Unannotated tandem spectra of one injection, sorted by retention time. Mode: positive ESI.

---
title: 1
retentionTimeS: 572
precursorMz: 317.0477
peak_mz: [303.048, 302.043, 301.039, 119.088]
intensity: [13, 100, 5, 6]

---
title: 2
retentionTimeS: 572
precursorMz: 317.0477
peak_mz: [303.048, 302.041, 301.048, 119.085]
intensity: [17, 100, 5, 9]

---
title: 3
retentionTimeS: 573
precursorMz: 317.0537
peak_mz: [303.049, 302.041, 301.032, 119.090, 107.084, 105.069, 93.068]
intensity: [16, 100, 5, 6, 6, 4, 6]

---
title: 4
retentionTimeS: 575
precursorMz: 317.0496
peak_mz: [304.060, 303.046, 302.041, 289.076, 285.034, 274.045, 273.060, 271.147, 257.056, 229.050, 197.134, 159.117, 158.095, 157.099, 153.022, 145.100, 119.085, 105.073]
intensity: [5, 25, 100, 5, 24, 9, 6, 5, 7, 9, 9, 5, 5, 7, 12, 9, 12, 6]

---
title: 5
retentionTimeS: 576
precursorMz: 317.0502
peak_mz: [303.049, 302.042, 286.038, 285.039, 274.049, 257.042, 246.057, 229.047, 165.020, 153.020, 151.036, 139.039, 119.087, 105.068]
intensity: [19, 100, 7, 27, 13, 8, 7, 6, 5, 15, 4, 5, 11, 7]

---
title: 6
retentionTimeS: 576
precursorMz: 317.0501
peak_mz: [303.042, 302.041, 287.048, 285.041, 274.046, 257.048, 246.059, 229.046, 165.016, 159.112, 153.017, 119.087]
intensity: [21, 100, 5, 19, 22, 8, 5, 7, 7, 5, 10, 8]

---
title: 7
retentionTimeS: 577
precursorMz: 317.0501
peak_mz: [303.049, 302.042, 286.045, 285.043, 274.046, 257.044, 246.048, 229.049, 228.038, 165.018, 153.019, 119.085]
intensity: [13, 100, 5, 20, 15, 8, 5, 6, 4, 6, 17, 6]

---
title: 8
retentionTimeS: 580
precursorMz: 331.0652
peak_mz: [317.053, 316.057, 298.045, 270.059, 229.122, 205.121, 187.109, 169.104, 161.097, 159.117, 149.060, 135.080, 131.083, 119.088, 109.065, 107.087, 95.088, 93.070]
intensity: [23, 100, 19, 9, 6, 7, 14, 8, 8, 24, 6, 16, 8, 9, 16, 7, 9, 9]

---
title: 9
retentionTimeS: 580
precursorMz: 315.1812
peak_mz: [303.051, 302.041, 287.062, 285.039, 284.039, 275.042, 274.044, 273.033, 257.043, 159.116, 159.079, 153.018, 147.076, 131.082, 119.085, 105.071, 93.071, 92.023]
intensity: [10, 100, 9, 27, 7, 7, 11, 7, 11, 10, 9, 13, 9, 6, 16, 6, 12, 8]

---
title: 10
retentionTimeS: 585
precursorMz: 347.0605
peak_mz: [333.057, 332.051, 205.119, 191.110, 181.043, 175.075, 163.078, 159.108, 159.076, 147.076, 137.109, 135.084, 125.095, 119.083, 109.064, 93.069, 91.057, 81.071]
intensity: [24, 100, 9, 10, 7, 19, 10, 8, 10, 9, 8, 10, 9, 8, 10, 8, 7, 9]

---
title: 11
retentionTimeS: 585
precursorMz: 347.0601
peak_mz: [333.056, 332.053, 317.025, 177.093, 175.075, 163.079, 147.077, 139.077, 135.080]
intensity: [15, 100, 5, 5, 6, 5, 5, 4, 12]

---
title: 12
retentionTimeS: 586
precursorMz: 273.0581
peak_mz: [271.063, 243.221, 154.020, 153.019, 147.038, 127.047, 106.035, 105.033]
intensity: [5, 9, 11, 100, 8, 6, 8, 76]

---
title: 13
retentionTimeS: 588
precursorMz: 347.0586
peak_mz: [333.054, 332.162, 332.053, 331.048, 317.165, 317.022, 285.172, 227.102, 187.106, 165.094, 161.096, 153.091, 147.081, 135.082, 121.100, 119.084, 109.065, 105.061]
intensity: [21, 5, 100, 6, 5, 4, 4, 5, 5, 4, 6, 5, 6, 9, 6, 9, 9, 5]

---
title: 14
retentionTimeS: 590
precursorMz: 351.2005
peak_mz: [203.106, 183.114, 171.112, 161.098, 159.080, 153.093, 151.080, 149.095, 137.061, 123.116, 121.100, 109.064, 107.084, 105.070, 94.074, 93.069, 81.071, 71.047]
intensity: [13, 13, 14, 19, 13, 18, 18, 14, 47, 21, 100, 21, 15, 20, 16, 98, 14, 13]

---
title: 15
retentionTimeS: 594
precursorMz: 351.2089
peak_mz: [205.122, 197.133, 187.110, 177.124, 165.089, 159.117, 157.105, 153.095, 151.074, 137.102, 137.060, 135.081, 123.112, 121.102, 119.087, 109.065, 93.069, 81.068]
intensity: [15, 14, 14, 11, 16, 18, 12, 14, 15, 14, 34, 25, 14, 52, 25, 12, 100, 13]

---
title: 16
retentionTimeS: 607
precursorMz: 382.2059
peak_mz: [329.177, 312.163, 311.163, 301.180, 293.155, 283.165, 270.160, 269.153, 245.117, 227.106, 209.093, 205.122, 203.105, 159.082, 153.088, 135.080, 125.092, 69.033]
intensity: [29, 16, 100, 13, 11, 17, 10, 53, 34, 51, 15, 14, 24, 12, 11, 26, 12, 12]

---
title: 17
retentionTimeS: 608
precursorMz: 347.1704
peak_mz: [311.162, 283.164, 270.155, 269.153, 245.114, 227.108, 217.118, 209.099, 201.124, 199.112, 175.110, 159.080, 153.090, 149.058, 135.080, 121.062, 93.069, 69.033]
intensity: [27, 24, 20, 100, 81, 65, 17, 17, 21, 22, 19, 25, 26, 17, 39, 18, 22, 19]

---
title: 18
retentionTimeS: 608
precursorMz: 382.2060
peak_mz: [330.184, 329.170, 312.167, 311.163, 293.152, 283.167, 269.156, 247.143, 245.118, 228.112, 227.108, 203.105, 177.087, 175.108, 165.089, 159.080, 147.077, 135.079]
intensity: [10, 27, 23, 100, 10, 16, 45, 10, 55, 10, 40, 18, 18, 17, 14, 11, 14, 56]

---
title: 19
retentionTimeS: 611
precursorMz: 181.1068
peak_mz: [163.111, 139.076, 136.118, 135.118, 121.102, 121.064, 119.084, 107.085, 106.073, 105.071, 95.085, 93.069, 91.053, 81.072, 79.053, 77.040, 69.065, 67.054]
intensity: [30, 14, 12, 46, 47, 20, 21, 100, 10, 25, 32, 78, 44, 12, 43, 10, 17, 14]

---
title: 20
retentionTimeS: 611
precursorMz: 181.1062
peak_mz: [163.110, 145.101, 139.075, 135.116, 121.099, 121.064, 120.092, 119.084, 107.085, 105.068, 95.086, 93.070, 91.055, 81.070, 79.054, 77.039, 69.069, 67.051]
intensity: [21, 11, 11, 54, 48, 15, 8, 23, 100, 27, 41, 74, 29, 17, 41, 15, 11, 8]

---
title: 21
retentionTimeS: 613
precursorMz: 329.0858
peak_mz: [314.078, 300.055, 299.054, 298.074, 297.071, 296.066, 285.080, 271.063, 268.070, 149.096, 147.080, 135.079, 133.064, 131.084, 119.083, 107.084, 95.085, 91.052]
intensity: [33, 12, 46, 6, 15, 100, 7, 6, 7, 6, 7, 28, 7, 7, 10, 7, 7, 9]

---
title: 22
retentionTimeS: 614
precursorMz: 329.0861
peak_mz: [315.079, 314.077, 300.061, 299.055, 297.071, 296.069, 271.062, 268.076, 165.093, 135.079, 119.085]
intensity: [6, 24, 9, 49, 18, 100, 5, 5, 4, 13, 4]

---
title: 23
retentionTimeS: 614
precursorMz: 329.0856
peak_mz: [315.083, 314.079, 300.054, 299.055, 297.070, 296.068, 271.061, 268.075]
intensity: [4, 25, 7, 47, 19, 100, 6, 5]

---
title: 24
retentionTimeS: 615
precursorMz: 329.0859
peak_mz: [315.081, 314.078, 300.056, 299.055, 297.071, 296.069, 271.061, 268.075]
intensity: [4, 26, 8, 45, 18, 100, 6, 5]

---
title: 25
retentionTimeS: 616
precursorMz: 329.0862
peak_mz: [314.076, 300.059, 299.055, 297.071, 296.068, 271.060, 268.073]
intensity: [26, 9, 50, 18, 100, 6, 5]

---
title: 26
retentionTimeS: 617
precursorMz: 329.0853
peak_mz: [315.080, 314.078, 300.059, 299.055, 297.071, 296.067, 271.059, 268.074]
intensity: [5, 23, 6, 50, 16, 100, 5, 5]

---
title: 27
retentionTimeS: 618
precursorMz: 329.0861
peak_mz: [314.078, 300.061, 299.055, 297.071, 296.068, 271.059, 268.072]
intensity: [28, 7, 45, 16, 100, 6, 6]

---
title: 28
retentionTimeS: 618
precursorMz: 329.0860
peak_mz: [314.077, 300.060, 299.054, 297.070, 296.068, 271.058, 268.073]
intensity: [25, 7, 50, 18, 100, 5, 5]

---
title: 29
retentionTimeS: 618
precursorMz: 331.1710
peak_mz: [329.102, 315.081, 314.078, 300.061, 299.057, 298.074, 297.071, 296.067, 271.060, 268.074, 211.110, 203.113, 161.095, 137.095, 135.081, 93.069, 91.053, 79.052]
intensity: [68, 25, 36, 28, 50, 12, 52, 100, 17, 8, 10, 10, 9, 13, 12, 17, 10, 8]

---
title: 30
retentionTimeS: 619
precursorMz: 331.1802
peak_mz: [329.102, 315.084, 314.074, 300.063, 299.055, 298.081, 297.072, 296.069, 271.058, 268.070, 211.108, 159.120, 135.080, 121.103, 119.086, 105.069, 93.068, 69.031]
intensity: [51, 20, 31, 29, 47, 13, 76, 100, 16, 13, 27, 13, 39, 17, 14, 11, 22, 17]

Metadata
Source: Eremophila gilesii
MS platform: micrOTOF-Q II
Preparation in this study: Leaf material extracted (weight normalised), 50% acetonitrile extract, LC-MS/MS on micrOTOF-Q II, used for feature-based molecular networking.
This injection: setting: eremean; material: leaf extract; phylogenetic clade: h12
Dataset: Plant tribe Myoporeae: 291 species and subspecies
